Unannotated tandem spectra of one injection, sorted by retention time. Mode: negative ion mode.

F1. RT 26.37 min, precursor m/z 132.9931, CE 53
55.0342: 9%
68.9958: 100%
91.9907: 20%
124.1540: 11%

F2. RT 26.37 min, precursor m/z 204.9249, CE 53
61.9884: 100%
91.9893: 14%
126.9186: 9%
168.9577: 9%

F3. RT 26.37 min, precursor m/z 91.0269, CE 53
55.6885: 88%
71.4338: 76%
73.5962: 79%
73.9546: 100%
84.9854: 78%
87.2622: 83%

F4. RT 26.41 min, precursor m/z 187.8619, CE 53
61.9884: 100%
141.8694: 64%
159.8800: 41%
187.8620: 6%

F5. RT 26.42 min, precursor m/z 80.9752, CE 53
52.5952: 100%
62.5745: 98%

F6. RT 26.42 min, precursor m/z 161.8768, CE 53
52.0088: 13%
56.9427: 14%
61.9885: 22%
91.9903: 34%
96.8946: 19%
142.9626: 16%
143.8666: 100%
161.8775: 78%

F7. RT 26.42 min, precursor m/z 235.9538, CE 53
61.9883: 100%
69.9026: 3%
79.0942: 3%
97.0431: 4%
149.9879: 3%
155.9844: 4%
189.0354: 4%

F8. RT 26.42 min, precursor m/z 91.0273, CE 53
73.9347: 100%
77.5336: 85%

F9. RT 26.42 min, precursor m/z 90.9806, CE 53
67.5342: 82%
70.8118: 95%
75.0876: 88%
78.9526: 87%
89.1699: 100%

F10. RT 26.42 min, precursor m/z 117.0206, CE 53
54.7930: 21%
73.0299: 100%
82.4816: 27%
99.9269: 84%
107.1824: 28%

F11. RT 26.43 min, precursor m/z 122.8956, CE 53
53.5492: 49%
69.2170: 54%
69.9527: 46%
91.9929: 100%
97.6495: 59%
119.6353: 52%

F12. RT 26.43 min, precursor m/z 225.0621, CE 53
61.9883: 100%
87.0098: 18%
87.9261: 53%
91.9937: 21%
104.9296: 79%

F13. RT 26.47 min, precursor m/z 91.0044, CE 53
51.6625: 87%
60.7493: 87%
76.2170: 100%

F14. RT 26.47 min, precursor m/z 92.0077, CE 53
79.0130: 100%
92.0058: 96%

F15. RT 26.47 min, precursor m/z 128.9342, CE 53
64.8921: 11%
84.9437: 100%
91.9884: 18%
91.9934: 14%
113.9800: 12%

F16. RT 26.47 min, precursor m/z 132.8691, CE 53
68.9958: 71%
71.0138: 14%
83.9736: 9%
90.0182: 11%
91.9902: 22%
112.9871: 17%
132.8693: 100%

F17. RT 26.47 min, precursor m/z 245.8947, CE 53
61.9884: 100%

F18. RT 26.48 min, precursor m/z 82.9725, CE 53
52.3166: 90%
58.8916: 81%
60.4096: 78%
62.8297: 84%
63.5848: 69%
69.6969: 80%
78.9209: 100%

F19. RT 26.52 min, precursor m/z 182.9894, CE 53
68.9959: 100%
112.9870: 28%

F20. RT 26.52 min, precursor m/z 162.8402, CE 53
61.9883: 27%
74.8888: 2%
118.9949: 3%
152.0784: 2%
162.8405: 100%

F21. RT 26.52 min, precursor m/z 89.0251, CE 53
65.0005: 4%
65.1603: 4%
89.0251: 100%

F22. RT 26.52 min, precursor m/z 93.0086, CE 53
65.0145: 77%
83.9960: 56%
93.0104: 100%

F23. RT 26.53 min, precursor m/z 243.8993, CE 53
61.9883: 100%
243.9011: 5%

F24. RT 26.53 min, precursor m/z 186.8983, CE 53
61.9884: 100%
87.8443: 3%
122.8958: 44%
186.8989: 7%

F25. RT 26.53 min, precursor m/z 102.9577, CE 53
51.9502: 32%
53.4700: 28%
54.7272: 39%
61.9884: 100%
82.4707: 41%
98.7067: 39%

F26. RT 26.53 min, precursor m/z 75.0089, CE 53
51.4883: 8%
75.0091: 100%

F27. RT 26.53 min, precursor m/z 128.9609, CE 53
56.9635: 13%
70.1474: 12%
74.6376: 13%
80.3032: 15%
84.9438: 100%
91.9906: 14%
108.4197: 15%

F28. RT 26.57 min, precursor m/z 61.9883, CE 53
61.9883: 100%

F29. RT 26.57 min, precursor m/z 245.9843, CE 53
61.9884: 100%

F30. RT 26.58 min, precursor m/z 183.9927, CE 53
56.0219: 5%
57.9759: 5%
68.9958: 100%
69.9991: 52%
75.9093: 4%
91.9907: 10%
112.9876: 13%
113.9907: 20%

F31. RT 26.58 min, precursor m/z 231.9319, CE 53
55.9959: 3%
61.9883: 100%
85.0656: 4%
99.9270: 12%
158.0935: 4%
208.2517: 4%

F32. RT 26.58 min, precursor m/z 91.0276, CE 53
59.3756: 100%
67.4409: 93%

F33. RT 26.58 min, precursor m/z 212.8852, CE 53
61.9883: 83%
91.9937: 10%
96.9185: 6%
120.9001: 100%
184.9032: 27%

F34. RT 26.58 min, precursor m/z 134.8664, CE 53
65.0145: 60%
66.0098: 22%
78.0053: 7%
89.0253: 8%
91.9900: 8%
92.0262: 100%
134.8666: 80%

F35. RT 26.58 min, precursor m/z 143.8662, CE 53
57.1770: 65%
58.0187: 85%
61.4176: 72%
62.7898: 74%
67.5531: 63%
70.1891: 70%
125.6131: 100%

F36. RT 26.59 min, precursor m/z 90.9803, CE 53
51.1864: 74%
53.3382: 64%
54.3405: 69%
62.1335: 69%
62.4091: 75%
74.9610: 89%
76.4250: 74%
82.2915: 100%

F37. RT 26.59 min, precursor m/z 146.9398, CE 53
61.9883: 100%

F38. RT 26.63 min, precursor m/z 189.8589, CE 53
61.9883: 100%
143.8665: 62%
161.8771: 42%
189.8590: 7%

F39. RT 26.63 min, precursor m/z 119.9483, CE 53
61.9884: 100%

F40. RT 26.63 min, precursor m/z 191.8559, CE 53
61.9883: 100%
72.9549: 3%
145.8635: 62%
163.8743: 38%
191.8567: 8%

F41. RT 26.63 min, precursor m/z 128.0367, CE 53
63.9980: 16%
74.0554: 14%
76.0161: 16%
128.0365: 100%

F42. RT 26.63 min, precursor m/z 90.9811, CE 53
53.4128: 87%
58.6353: 77%
70.2573: 80%
76.3642: 84%
77.6328: 78%
88.1403: 80%
88.5179: 100%

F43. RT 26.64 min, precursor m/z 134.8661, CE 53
50.0459: 7%
65.0146: 36%
66.0098: 14%
73.0466: 7%
89.0251: 14%
91.9924: 9%
92.0263: 66%
108.9704: 9%
134.8669: 100%

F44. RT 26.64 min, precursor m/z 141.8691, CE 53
112.8816: 48%
128.1123: 43%
134.8804: 53%
141.8692: 100%

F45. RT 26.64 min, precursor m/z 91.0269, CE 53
51.5477: 81%
72.9938: 100%
80.1006: 81%

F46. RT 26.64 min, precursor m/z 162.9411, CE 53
61.9883: 100%
91.9924: 11%
106.0733: 13%

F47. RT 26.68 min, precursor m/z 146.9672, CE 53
61.9883: 100%

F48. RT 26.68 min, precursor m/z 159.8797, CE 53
61.9882: 72%
91.9922: 9%
105.8921: 9%
141.8693: 100%
159.8800: 65%

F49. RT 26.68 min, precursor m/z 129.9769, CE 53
61.9883: 100%

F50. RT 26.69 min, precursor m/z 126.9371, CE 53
57.0504: 7%
82.9465: 100%
91.9924: 19%

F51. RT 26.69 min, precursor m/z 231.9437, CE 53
57.0054: 3%
61.9883: 100%
99.9267: 11%
127.0447: 4%
178.0311: 4%

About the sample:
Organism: Mus musculus
MS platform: Thermo Q Exactive Orbitrap
This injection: dose: 3 µg per mouse; material: duodenum intestinal content; treatment: intracerebroventricular leptin; time: 4 h after injection; chromatography: HILIC; Merck SeQuant ZIC-HILIC (150 x 2.1 mm, 5 µm); sample source: Intestinal content
Study: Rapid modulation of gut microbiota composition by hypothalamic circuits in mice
